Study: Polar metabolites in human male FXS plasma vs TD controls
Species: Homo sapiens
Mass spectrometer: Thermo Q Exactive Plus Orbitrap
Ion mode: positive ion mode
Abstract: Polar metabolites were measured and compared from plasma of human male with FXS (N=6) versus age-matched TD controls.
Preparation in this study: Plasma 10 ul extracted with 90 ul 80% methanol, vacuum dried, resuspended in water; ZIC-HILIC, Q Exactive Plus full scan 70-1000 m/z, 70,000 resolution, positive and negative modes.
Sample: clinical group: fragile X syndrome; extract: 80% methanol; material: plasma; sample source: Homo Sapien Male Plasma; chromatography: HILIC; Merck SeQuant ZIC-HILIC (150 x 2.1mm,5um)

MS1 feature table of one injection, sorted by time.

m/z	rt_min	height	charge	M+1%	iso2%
164.118	9.94	1.3e5	-	-	-
183.080	9.94	1.2e5	-	-	-
200.184	9.94	1.0e5	-	-	-
125.082	9.94	8.1e4	-	-	-
122.071	9.94	7.3e4	-	-	-
280.983	9.94	6.3e4	-	-	-
140.071	9.94	5.8e4	-	-	-
221.186	9.97	1.4e5	-	-	-
142.948	9.97	9.8e4	-	-	-
218.984	9.97	9.7e4	-	-	-
182.084	9.97	8.1e4	-	-	-
205.154	9.99	1.8e5	-	-	-
337.171	10.01	1.5e5	-	-	-
220.925	10.01	1.2e5	-	-	-
126.074	10.01	8.6e4	-	-	-
309.165	10.04	9.8e4	-	-	-
826.815	10.06	3.4e5	-	-	-
295.150	10.06	1.6e5	-	-	-
740.023	10.06	1.1e5	-	-	-
759.720	10.09	2.2e5	-	-	-
124.041	10.09	1.7e5	-	-	-
759.883	10.09	1.7e5	-	-	-
803.218	10.11	3.2e5	-	-	-
737.596	10.11	1.1e5	-	-	-
759.826	10.16	2.2e5	-	-	-
167.154	10.16	1.0e5	-	-	-
737.952	10.21	9.1e4	-	-	-
427.095	10.23	3.5e5	-	-	-
757.317	10.23	1.3e5	-	-	-
781.075	10.25	1.7e5	-	-	-
780.965	10.30	3.0e5	-	-	-
737.916	10.30	1.9e5	-	-	-
370.073	10.30	1.9e5	-	-	-
703.574	10.30	1.2e5	-	-	-
720.888	10.33	1.8e5	-	-	-
826.873	10.35	1.7e5	-	-	-
721.047	10.35	1.7e5	-	-	-
780.914	10.35	1.5e5	-	-	-
739.835	10.37	1.8e5	-	-	-
826.935	10.37	1.7e5	-	-	-
779.990	10.37	1.0e5	-	-	-
720.942	10.40	2.0e5	-	-	-
826.695	10.40	1.7e5	-	-	-
304.161	10.42	2.1e5	-	-	-
740.021	10.42	1.4e5	-	-	-
164.118	10.42	1.2e5	-	-	-
170.129	10.42	1.1e5	-	-	-
91.055	10.42	8.9e4	-	-	-
134.117	10.42	8.8e4	-	-	-
167.154	10.42	8.0e4	-	-	-
208.144	10.42	7.6e4	-	-	-
803.306	10.47	1.8e5	-	-	-
276.155	10.47	9.5e4	-	-	-
780.771	10.47	8.2e4	-	-	-
739.912	10.49	1.7e5	-	-	-
803.074	10.52	1.7e5	-	-	-
739.942	10.57	2.7e5	-	-	-
105.122	10.57	1.0e5	-	-	-
106.099	10.57	9.3e4	-	-	-
826.702	10.59	1.0e5	-	-	-
193.155	10.59	1.0e5	-	-	-
170.129	10.62	7.9e4	-	-	-
105.099	10.64	8.0e4	-	-	-
759.857	10.66	1.9e5	-	-	-
223.165	10.66	8.8e4	-	-	-
165.102	10.71	8.2e4	-	-	-
176.118	10.74	9.3e4	-	-	-
230.149	10.74	6.3e4	-	-	-
164.920	10.76	9.3e4	-	-	-
307.077	10.78	1.8e5	-	-	-
147.076	10.78	1.0e5	-	-	-
142.938	10.81	2.1e5	-	-	-
222.116	10.81	1.2e5	-	-	-
202.997	10.83	1.3e5	-	-	-
786.600	10.83	1.1e5	-	-	-
262.887	10.83	9.7e4	-	-	-
337.087	10.83	7.8e4	-	-	-
758.569	10.86	1.7e5	-	-	-
218.974	10.86	1.3e5	-	-	-
279.093	10.86	6.3e4	-	-	-
703.574	10.88	2.5e5	1	43	-
367.098	10.88	1.4e5	-	-	-
260.001	10.88	8.1e4	-	-	-
982.402	10.88	7.6e4	-	-	-
220.915	10.88	7.1e4	-	-	-
186.196	10.88	6.6e4	-	-	-
160.060	10.90	7.4e4	-	-	-
166.014	10.90	6.8e4	-	-	-
155.154	10.90	5.6e4	-	-	-
112.095	10.90	5.3e4	-	-	-
760.582	10.93	1.1e5	-	-	-
244.023	10.93	6.5e4	-	-	-
787.601	10.95	8.8e4	-	-	-
241.154	10.95	6.4e4	-	-	-
118.091	10.98	7.4e4	-	-	-
339.264	10.98	5.7e4	-	-	-
316.189	11.00	6.9e4	-	-	-
366.139	11.05	5.3e4	-	-	-
166.046	11.05	5.3e4	-	-	-
213.159	11.05	4.7e4	-	-	-
256.030	11.07	1.3e5	-	-	-
236.998	11.07	1.3e5	-	-	-
164.128	11.07	6.7e4	-	-	-
297.056	11.10	8.5e4	-	-	-
292.102	11.10	7.5e4	-	-	-
138.055	11.10	7.4e4	-	-	-
193.133	11.10	6.5e4	-	-	-
118.091	11.10	5.9e4	-	-	-
141.066	11.10	5.9e4	-	-	-
186.196	11.10	5.5e4	-	-	-
124.041	11.12	1.5e5	-	-	-
657.234	11.12	1.4e5	-	-	-
112.076	11.12	6.4e4	-	-	-
122.071	11.14	5.2e4	-	-	-
140.082	11.17	5.7e4	-	-	-
199.108	11.19	5.8e4	-	-	-
218.984	11.19	5.7e4	-	-	-
274.092	11.22	1.3e5	-	-	-
132.121	11.22	6.2e4	-	-	-
154.086	11.22	6.1e4	-	-	-
151.086	11.24	7.5e4	-	-	-
279.093	11.24	7.3e4	-	-	-
280.983	11.24	6.6e4	-	-	-
142.948	11.24	6.1e4	-	-	-
176.139	11.24	5.7e4	-	-	-
158.165	11.24	5.3e4	-	-	-
160.097	11.24	5.2e4	-	-	-
122.006	11.24	5.0e4	-	-	-
91.029	11.26	9.9e4	-	-	-
220.925	11.26	9.6e4	-	-	-
119.085	11.26	7.2e4	-	-	-
118.090	11.26	6.8e4	-	-	-
137.984	11.26	6.6e4	-	-	-
203.006	11.26	6.5e4	-	-	-
105.045	11.26	5.6e4	-	-	-
89.072	11.26	5.1e4	-	-	-
119.060	11.26	4.7e4	-	-	-
126.091	11.29	5.2e4	-	-	-
136.087	11.29	5.1e4	-	-	-
759.910	11.31	1.1e5	-	-	-
259.190	11.31	5.4e4	-	-	-
133.076	11.31	5.2e4	-	-	-
172.097	11.36	6.6e4	-	-	-
166.064	11.36	4.8e4	-	-	-
231.181	11.39	8.2e4	-	-	-
182.129	11.39	6.6e4	-	-	-
191.139	11.41	2.5e5	-	-	-
312.212	11.41	2.1e5	-	-	-
105.106	11.41	7.8e4	-	-	-
163.133	11.41	5.3e4	-	-	-
298.197	11.43	1.7e5	-	-	-
163.108	11.43	9.7e4	-	-	-
250.176	11.43	7.7e4	-	-	-
851.809	11.43	7.6e4	-	-	-
111.044	11.43	5.5e4	-	-	-
114.078	11.46	5.8e4	-	-	-
177.087	11.48	3.5e5	-	-	-
177.061	11.48	2.4e5	-	-	-
196.093	11.48	1.2e5	-	-	-
759.828	11.48	1.2e5	-	-	-
212.070	11.48	9.8e4	-	-	-
365.105	11.51	1.2e5	-	-	-
195.059	11.51	6.9e4	-	-	-
79.042	11.51	6.6e4	-	-	-
134.081	11.51	6.0e4	-	-	-
292.186	11.51	5.5e4	-	-	-
280.983	11.51	5.5e4	-	-	-
153.066	11.51	5.2e4	-	-	-
780.992	11.53	9.6e4	-	-	-
71.069	11.53	8.1e4	-	-	-
255.155	11.53	5.9e4	-	-	-
116.090	11.55	1.4e5	-	-	-
129.139	11.55	5.8e4	-	-	-
156.042	11.58	2.1e5	-	-	-
269.100	11.58	7.0e4	-	-	-
167.081	11.58	6.5e4	-	-	-
193.133	11.58	5.9e4	-	-	-
166.064	11.58	4.9e4	-	-	-
179.154	11.60	1.1e5	-	-	-
779.788	11.60	6.8e4	-	-	-
230.140	11.60	5.5e4	-	-	-
165.102	11.63	5.5e4	-	-	-
71.069	11.70	5.2e4	-	-	-
189.134	11.72	2.1e5	-	-	-
105.045	11.72	5.9e4	-	-	-
779.354	11.75	1.3e5	-	-	-
966.550	11.77	6.4e4	-	-	-
239.106	11.79	1.6e5	-	-	-
124.041	11.79	1.6e5	-	-	-
185.092	11.79	7.7e4	-	-	-
139.106	11.79	7.2e4	-	-	-
94.065	11.79	6.7e4	-	-	-
136.087	11.79	6.3e4	-	-	-
140.070	11.79	5.4e4	-	-	-
122.006	11.79	5.3e4	-	-	-
310.114	11.82	5.8e4	-	-	-
144.102	11.84	1.8e5	-	-	-
160.181	11.84	7.7e4	-	-	-
151.086	11.84	7.5e4	-	-	-
118.091	11.84	7.3e4	-	-	-
178.134	11.84	5.6e4	-	-	-
205.118	11.87	8.3e4	-	-	-
105.106	11.87	8.3e4	-	-	-
126.091	11.87	6.2e4	-	-	-
205.092	11.87	5.4e4	-	-	-
143.118	11.89	7.5e4	-	-	-
222.112	11.89	5.4e4	-	-	-
165.113	11.89	4.3e4	-	-	-
966.493	11.92	9.1e4	-	-	-
126.102	11.94	2.7e5	-	-	-
142.086	11.94	1.2e5	-	-	-
105.106	11.94	6.6e4	-	-	-
118.123	11.94	5.1e4	-	-	-
803.335	11.96	8.6e4	-	-	-
966.439	12.01	9.4e4	-	-	-
119.086	12.01	8.7e4	-	-	-
213.159	12.01	5.8e4	-	-	-
88.079	12.04	8.2e4	-	-	-
203.006	12.04	7.3e4	-	-	-
166.064	12.04	7.1e4	-	-	-
89.072	12.04	5.9e4	-	-	-
292.186	12.04	5.1e4	-	-	-
780.992	12.06	1.0e5	-	-	-
311.944	12.06	6.3e4	-	-	-
137.984	12.06	6.2e4	-	-	-
159.076	12.08	5.9e4	-	-	-
178.134	12.08	5.8e4	-	-	-
375.937	12.08	5.6e4	-	-	-
179.154	12.08	4.8e4	-	-	-
248.196	12.08	4.3e4	-	-	-
118.091	12.11	7.6e4	-	-	-
153.066	12.11	6.3e4	-	-	-
908.941	12.13	9.3e4	-	-	-
74.099	12.13	6.1e4	-	-	-
105.045	12.13	5.0e4	-	-	-
124.044	12.18	6.5e4	-	-	-
118.091	12.18	6.3e4	-	-	-
239.160	12.18	5.4e4	-	-	-
142.948	12.20	6.8e4	-	-	-
131.081	12.20	4.5e4	-	-	-
739.938	12.23	6.7e4	-	-	-
452.880	12.23	6.7e4	-	-	-
213.123	12.23	6.7e4	-	-	-
351.937	12.23	5.7e4	-	-	-
116.126	12.25	5.0e4	-	-	-
758.568	12.28	9.1e4	-	-	-
154.086	12.28	6.0e4	-	-	-
75.056	12.28	5.5e4	-	-	-
339.264	12.30	7.1e4	-	-	-
310.114	12.30	5.5e4	-	-	-
231.134	12.33	6.5e4	-	-	-
966.604	12.35	9.2e4	-	-	-
170.096	12.35	6.6e4	-	-	-
230.140	12.35	4.6e4	-	-	-
966.384	12.37	1.1e5	-	-	-
959.437	12.37	1.1e5	-	-	-
74.099	12.37	5.7e4	-	-	-
88.079	12.40	8.3e4	-	-	-
105.106	12.40	7.9e4	-	-	-
118.091	12.40	7.0e4	-	-	-
222.181	12.40	6.9e4	-	-	-
129.055	12.40	6.8e4	-	-	-
147.076	12.40	5.3e4	-	-	-
191.186	12.42	1.5e5	-	-	-
89.072	12.42	5.5e4	-	-	-
267.112	12.45	6.9e4	-	-	-
123.092	12.45	5.5e4	-	-	-
212.212	12.49	7.8e4	-	-	-
111.044	12.49	6.7e4	-	-	-
82.066	12.49	6.1e4	-	-	-
114.128	12.49	5.8e4	-	-	-
164.092	12.49	4.7e4	-	-	-
126.103	12.52	3.0e5	-	-	-
169.094	12.52	1.9e5	-	-	-
136.106	12.52	1.4e5	-	-	-
226.086	12.52	1.3e5	-	-	-
358.200	12.52	1.1e5	-	-	-
209.074	12.52	8.0e4	-	-	-
231.181	12.52	7.2e4	-	-	-
188.139	12.52	5.0e4	-	-	-
191.076	12.54	3.5e5	-	-	-
153.133	12.54	2.2e5	-	-	-
210.108	12.54	1.3e5	-	-	-
363.046	12.54	1.1e5	-	-	-
89.098	12.54	1.0e5	-	-	-
315.187	12.54	8.0e4	-	-	-
148.110	12.54	8.0e4	-	-	-
247.106	12.54	7.3e4	-	-	-
331.165	12.54	7.2e4	-	-	-
316.189	12.54	6.7e4	-	-	-
959.325	12.57	1.1e5	-	-	-
137.071	12.59	3.3e5	-	-	-
250.176	12.59	8.4e4	-	-	-
139.106	12.59	6.4e4	-	-	-
179.154	12.61	1.1e5	-	-	-
160.097	12.61	6.9e4	-	-	-
173.128	12.61	6.6e4	-	-	-
959.268	12.64	9.8e4	-	-	-
255.154	12.64	8.8e4	-	-	-
153.066	12.64	5.2e4	-	-	-
116.126	12.66	5.5e4	-	-	-
966.438	12.71	1.2e5	-	-	-
119.060	12.71	5.9e4	-	-	-
114.128	12.73	5.4e4	-	-	-
239.160	12.73	4.7e4	-	-	-
208.144	12.76	5.4e4	-	-	-
657.234	12.78	7.5e4	-	-	-
239.106	12.78	7.0e4	-	-	-
118.090	12.78	7.0e4	-	-	-
119.086	12.83	9.5e4	-	-	-
155.154	12.83	6.1e4	-	-	-
107.061	12.83	4.9e4	-	-	-
222.112	12.86	7.3e4	-	-	-
88.079	12.88	8.1e4	-	-	-
89.073	12.88	4.9e4	-	-	-
136.087	12.93	8.7e4	-	-	-
118.091	12.93	6.5e4	-	-	-
105.106	12.95	7.6e4	-	-	-
142.948	12.95	5.7e4	-	-	-
144.102	12.95	5.0e4	-	-	-
124.052	12.95	4.7e4	-	-	-
120.081	12.98	5.5e4	-	-	-
255.155	13.00	6.3e4	-	-	-
114.078	13.00	5.9e4	-	-	-
189.160	13.00	5.0e4	-	-	-
175.111	13.02	1.7e5	-	-	-
175.112	13.02	1.4e5	-	-	-
131.129	13.02	5.9e4	-	-	-
183.113	13.02	5.3e4	-	-	-
197.101	13.05	2.9e5	-	-	-
292.186	13.05	1.4e5	-	-	-
386.206	13.05	1.2e5	-	-	-
176.116	13.07	3.7e5	-	-	-
158.092	13.07	3.3e5	-	-	-
219.082	13.07	1.2e5	-	-	-
238.114	13.07	7.3e4	-	-	-
254.092	13.07	7.3e4	-	-	-
72.045	13.07	5.5e4	-	-	-
130.097	13.10	4.0e5	-	-	-
219.109	13.10	2.7e5	-	-	-
174.160	13.10	8.6e4	-	-	-
239.106	13.10	6.9e4	-	-	-
140.070	13.10	6.3e4	-	-	-
175.129	13.12	6.6e4	-	-	-
114.128	13.12	5.8e4	-	-	-
157.108	13.14	6.8e4	-	-	-
180.135	13.14	6.4e4	-	-	-
105.106	13.17	6.9e4	-	-	-
144.102	13.19	4.9e4	-	-	-
119.085	13.22	8.1e4	-	-	-
118.091	13.22	6.0e4	-	-	-
278.903	13.22	5.1e4	-	-	-
156.149	13.24	6.5e4	-	-	-
142.123	13.24	5.2e4	-	-	-
229.166	13.26	6.1e4	-	-	-
239.148	13.26	4.7e4	-	-	-
230.140	13.26	4.3e4	-	-	-
127.050	13.26	3.9e4	-	-	-
188.092	13.29	5.0e4	-	-	-
138.066	13.29	4.5e4	-	-	-
133.079	13.29	4.0e4	-	-	-
166.064	13.31	5.7e4	-	-	-
148.108	13.31	4.9e4	-	-	-
182.023	13.31	4.9e4	-	-	-
114.078	13.31	4.3e4	-	-	-
173.092	13.31	4.2e4	-	-	-
124.041	13.34	1.7e5	-	-	-
222.116	13.36	7.0e4	-	-	-
180.044	13.36	4.4e4	-	-	-
89.073	13.36	4.0e4	-	-	-
141.121	13.36	4.0e4	-	-	-
126.102	13.39	2.7e5	-	-	-
316.189	13.39	6.3e4	-	-	-
199.108	13.39	5.7e4	-	-	-
136.076	13.39	4.7e4	-	-	-
220.133	13.41	4.5e4	-	-	-
119.085	13.43	7.4e4	-	-	-
122.096	13.43	3.8e4	-	-	-
165.113	13.43	3.7e4	-	-	-
475.956	13.46	5.7e4	-	-	-
139.106	13.48	4.1e4	-	-	-
164.092	13.51	5.4e4	-	-	-
168.065	13.51	5.0e4	-	-	-
167.118	13.51	3.8e4	-	-	-
172.169	13.53	4.0e4	-	-	-
124.112	13.53	3.7e4	-	-	-
126.103	13.55	2.7e5	-	-	-
270.109	13.55	3.9e4	-	-	-
143.118	13.55	3.5e4	-	-	-
417.376	13.58	5.8e4	-	-	-
75.094	13.58	3.6e4	-	-	-
192.138	13.58	3.3e4	-	-	-
278.995	13.60	5.1e4	-	-	-
657.234	13.60	4.5e4	-	-	-
119.086	13.63	7.7e4	-	-	-
190.138	13.63	6.8e4	-	-	-
122.006	13.63	5.9e4	-	-	-
105.106	13.63	5.5e4	-	-	-
129.055	13.63	5.4e4	-	-	-
127.039	13.63	5.0e4	-	-	-
